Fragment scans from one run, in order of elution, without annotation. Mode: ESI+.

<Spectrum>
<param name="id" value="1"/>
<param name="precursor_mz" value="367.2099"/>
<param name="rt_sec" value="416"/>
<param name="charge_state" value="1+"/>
<m_z>367.2101 349.2005 349.1636 335.1479 139.0752 125.0962 123.0806 115.0754 109.0651 97.0652</m_z>
<ab>100.0 2.1 1.9 1.9 1.6 3.0 2.8 1.8 1.6 1.8</ab>
</Spectrum>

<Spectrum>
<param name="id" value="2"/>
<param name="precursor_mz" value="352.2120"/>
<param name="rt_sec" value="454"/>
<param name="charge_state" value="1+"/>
<m_z>317.1741 316.2851 211.1120 159.1170 135.0813 123.0803 109.0648 107.0856 95.0492 93.0702</m_z>
<ab>62.8 80.3 63.0 57.4 75.7 100.0 60.7 69.6 84.6 88.2</ab>
</Spectrum>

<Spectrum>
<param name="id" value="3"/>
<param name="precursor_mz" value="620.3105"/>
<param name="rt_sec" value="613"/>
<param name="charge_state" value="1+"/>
<m_z>285.2213 267.2114 201.1638 149.0965 145.1014 133.1012 131.0857 117.0701 93.0701 81.0702</m_z>
<ab>83.7 99.7 70.2 63.9 88.3 73.4 100.0 65.5 66.0 67.7</ab>
</Spectrum>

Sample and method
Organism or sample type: Pseudo-nitzschia cuspidata
MS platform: Q Exactive
Study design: Cultures of the diatom Pseudo-nitzschia cuspidata treated with jasmonic acid were analysed by LC-MS on a Q Exactive, alongside domoic acid and related standards, blanks and QC runs.
Method: Q Exactive
Treatment: jasmonic acid
Dataset: 220420 PcuspJA EnvMetabOrbi
Keywords: Ocean
Repository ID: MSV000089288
